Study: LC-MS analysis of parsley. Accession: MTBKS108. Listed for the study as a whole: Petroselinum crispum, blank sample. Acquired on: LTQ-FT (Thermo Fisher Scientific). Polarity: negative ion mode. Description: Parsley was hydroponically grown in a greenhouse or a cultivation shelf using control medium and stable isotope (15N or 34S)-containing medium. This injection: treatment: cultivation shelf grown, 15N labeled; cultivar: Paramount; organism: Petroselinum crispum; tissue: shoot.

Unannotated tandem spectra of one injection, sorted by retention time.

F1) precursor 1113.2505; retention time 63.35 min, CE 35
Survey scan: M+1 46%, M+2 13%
(510.996, 508), (520.258, 209), (528.394, 327), (657.225, 3020),
(983.349, 538), (1004.428, 945), (1024.632, 668), (1025.255, 10000),
(1027.075, 1304), (1036.195, 426), (1049.565, 289), (1068.338, 1243),
(1069.129, 4673), (1079.546, 660), (1080.591, 1295), (1084.982, 489),
(1094.805, 397), (1096.330, 560)

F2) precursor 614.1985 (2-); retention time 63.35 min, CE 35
(187.073, 429), (307.227, 1588), (325.142, 592), (329.482, 395),
(349.284, 1133), (425.322, 1145), (427.184, 2017), (451.264, 2386),
(469.327, 10000), (471.143, 5303), (509.370, 997), (513.168, 2703),
(531.211, 572), (553.177, 1835), (569.301, 657), (570.578, 1332),
(571.227, 2440), (597.333, 686)

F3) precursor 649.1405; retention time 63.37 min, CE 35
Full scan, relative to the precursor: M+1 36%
(491.270, 1787), (508.917, 258), (523.243, 233), (539.170, 274),
(545.986, 249), (563.108, 292), (567.740, 280), (572.263, 222),
(573.288, 221), (586.399, 221), (602.307, 252), (603.344, 212),
(605.191, 10000), (613.308, 267), (616.328, 1538), (617.488, 492),
(630.688, 835), (631.354, 6167)

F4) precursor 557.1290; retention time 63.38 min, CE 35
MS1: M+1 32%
(349.226, 215), (472.232, 333), (512.684, 657), (514.173, 10000),
(527.423, 245), (540.242, 363), (549.138, 228)

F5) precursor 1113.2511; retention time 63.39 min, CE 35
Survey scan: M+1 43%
(485.368, 1052), (543.242, 624), (568.022, 641), (617.539, 716),
(657.315, 956), (773.686, 544), (802.972, 404), (934.621, 751),
(982.968, 709), (1023.261, 784), (1025.234, 10000), (1026.985, 1041),
(1053.646, 300), (1068.998, 8320), (1080.353, 1082), (1081.284, 1422),
(1092.810, 748), (1094.560, 1724)

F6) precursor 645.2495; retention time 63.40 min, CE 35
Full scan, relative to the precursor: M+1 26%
(527.254, 363), (569.311, 6128), (601.158, 523), (613.248, 10000),
(626.952, 261)

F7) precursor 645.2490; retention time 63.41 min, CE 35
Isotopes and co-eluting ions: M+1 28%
(569.262, 6914), (601.345, 506), (613.343, 10000)

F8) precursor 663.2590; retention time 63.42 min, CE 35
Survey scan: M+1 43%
(245.120, 865), (261.195, 582), (263.080, 1111), (539.197, 1003),
(566.227, 215), (569.276, 545), (587.372, 10000), (613.208, 211),
(617.325, 284), (619.059, 1102), (621.872, 227), (630.711, 722),
(631.373, 7788), (645.325, 660)

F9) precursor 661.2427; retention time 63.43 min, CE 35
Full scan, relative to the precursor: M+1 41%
(244.195, 556), (259.221, 3613), (303.180, 4885), (315.185, 399),
(357.145, 1837), (391.021, 281), (403.063, 373), (407.291, 481),
(485.311, 306), (583.732, 289), (585.246, 10000), (589.337, 374),
(615.164, 358), (616.834, 1930), (617.462, 4846), (628.823, 1769),
(629.488, 5581), (643.246, 1863)

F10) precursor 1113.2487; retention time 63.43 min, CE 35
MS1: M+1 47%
(656.573, 1935), (657.218, 3452), (723.409, 737), (763.579, 609),
(983.429, 1443), (989.229, 572), (1023.382, 867), (1024.585, 3408),
(1025.205, 3555), (1027.515, 1479), (1036.826, 3066), (1048.367, 1259),
(1068.498, 922), (1069.161, 10000), (1071.758, 1143), (1080.635, 889),
(1083.263, 1035), (1090.462, 1827)

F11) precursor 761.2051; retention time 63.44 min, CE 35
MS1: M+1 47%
(409.172, 1731), (427.197, 5156), (451.371, 787), (453.113, 818),
(469.225, 1057), (491.325, 884), (553.337, 836), (571.212, 9692),
(573.351, 9414), (585.483, 2319), (615.242, 10000), (617.301, 7358),
(655.305, 5752), (699.007, 787), (716.823, 1763), (717.478, 5571),
(737.763, 901), (743.471, 2113)

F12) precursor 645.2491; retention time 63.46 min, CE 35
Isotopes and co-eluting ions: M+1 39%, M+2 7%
(527.405, 349), (569.340, 6807), (601.276, 341), (612.614, 856),
(613.326, 10000)

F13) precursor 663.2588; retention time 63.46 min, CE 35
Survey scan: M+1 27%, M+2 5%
(245.191, 665), (261.162, 299), (263.139, 594), (317.275, 270),
(539.448, 529), (569.358, 305), (587.273, 10000), (589.321, 207),
(601.461, 266), (613.345, 296), (617.234, 646), (619.273, 336),
(630.488, 629), (631.264, 6987), (645.278, 552)

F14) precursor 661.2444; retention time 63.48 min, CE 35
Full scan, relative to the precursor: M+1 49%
(259.232, 4819), (271.310, 303), (275.237, 561), (303.215, 8833),
(315.139, 1866), (325.301, 315), (329.277, 325), (357.230, 5205),
(531.080, 356), (567.126, 606), (585.294, 10000), (587.373, 440),
(599.353, 791), (617.277, 8896), (624.116, 364), (629.369, 4607),
(643.028, 2042), (643.762, 443)

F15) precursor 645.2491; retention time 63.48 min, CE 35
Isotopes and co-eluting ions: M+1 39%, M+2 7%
(528.369, 311), (569.333, 1030), (570.417, 7153), (602.329, 336),
(613.415, 2024), (614.403, 10000)

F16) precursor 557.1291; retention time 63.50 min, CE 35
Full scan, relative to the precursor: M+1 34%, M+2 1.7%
(471.291, 291), (513.231, 10000)

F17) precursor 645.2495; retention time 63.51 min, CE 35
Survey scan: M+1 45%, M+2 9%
(569.557, 1338), (570.463, 5396), (602.361, 232), (613.242, 2367),
(614.288, 10000)

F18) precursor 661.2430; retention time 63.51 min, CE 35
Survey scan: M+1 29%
(259.077, 6411), (261.209, 352), (303.236, 7749), (315.274, 1403),
(357.178, 3350), (403.239, 384), (485.294, 455), (525.236, 382),
(559.115, 463), (563.173, 463), (581.407, 706), (585.352, 10000),
(589.227, 367), (614.837, 543), (617.332, 5386), (629.258, 6128),
(631.732, 468), (643.243, 2250)

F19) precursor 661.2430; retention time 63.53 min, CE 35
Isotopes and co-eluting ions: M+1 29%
(245.026, 348), (259.091, 230), (263.151, 459), (304.262, 358),
(305.023, 228), (339.282, 400), (527.308, 288), (539.509, 240),
(551.358, 258), (569.343, 847), (587.304, 10000), (603.419, 402),
(613.426, 402), (617.126, 463), (619.351, 885), (631.321, 6968),
(633.230, 244), (645.188, 798)

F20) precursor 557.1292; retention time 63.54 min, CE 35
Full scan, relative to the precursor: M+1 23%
(349.150, 294), (471.230, 399), (511.117, 209), (513.221, 10000)

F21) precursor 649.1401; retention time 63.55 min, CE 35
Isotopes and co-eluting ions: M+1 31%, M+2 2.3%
(451.114, 662), (472.124, 567), (491.136, 1323), (492.228, 1213),
(497.029, 582), (498.558, 947), (574.353, 1027), (587.250, 953),
(592.630, 639), (595.324, 536), (603.993, 1042), (605.189, 950),
(606.289, 7656), (613.197, 554), (617.454, 1721), (618.197, 734),
(631.291, 4585), (632.220, 10000)

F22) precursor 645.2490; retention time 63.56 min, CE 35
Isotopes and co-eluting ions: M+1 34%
(528.107, 487), (569.325, 693), (570.437, 6968), (602.327, 486),
(613.457, 2377), (614.304, 10000), (628.369, 233)

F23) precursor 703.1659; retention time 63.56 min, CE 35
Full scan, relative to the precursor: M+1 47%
(451.335, 415), (559.518, 291), (595.585, 201), (615.344, 492),
(617.062, 873), (641.458, 334), (659.148, 10000), (671.155, 324)

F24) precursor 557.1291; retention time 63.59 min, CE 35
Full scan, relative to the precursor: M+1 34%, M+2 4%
(348.789, 392), (471.292, 453), (497.242, 211), (511.512, 285),
(513.247, 10000), (539.303, 312)

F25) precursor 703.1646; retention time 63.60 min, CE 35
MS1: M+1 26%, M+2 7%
(451.202, 612), (615.140, 408), (617.200, 552), (659.184, 10000),
(685.465, 329)

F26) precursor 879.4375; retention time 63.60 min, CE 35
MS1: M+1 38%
(481.682, 205), (546.449, 230), (588.024, 282), (631.367, 1316),
(721.580, 218), (775.369, 203), (789.130, 382), (791.212, 262),
(808.945, 237), (832.984, 232), (835.613, 10000), (856.062, 337),
(861.604, 325)

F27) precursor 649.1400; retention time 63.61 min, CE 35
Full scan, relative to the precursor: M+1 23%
(341.209, 735), (492.020, 3604), (506.244, 1365), (517.795, 757),
(540.478, 848), (558.415, 1242), (589.514, 1035), (604.381, 1993),
(605.282, 4546), (606.293, 9502), (607.186, 745), (613.491, 923),
(617.606, 4705), (618.433, 1429), (623.732, 727), (631.229, 8267),
(632.279, 10000), (644.961, 724)

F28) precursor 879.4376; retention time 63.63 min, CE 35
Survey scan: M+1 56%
(631.478, 602), (650.842, 343), (673.553, 426), (705.636, 467),
(799.461, 234), (835.593, 10000), (850.782, 251), (857.512, 382),
(861.572, 490)

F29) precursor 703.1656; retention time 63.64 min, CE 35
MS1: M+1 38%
(451.248, 569), (617.305, 768), (658.563, 511), (659.189, 10000)

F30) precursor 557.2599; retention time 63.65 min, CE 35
(471.255, 433), (511.363, 963), (513.160, 10000)
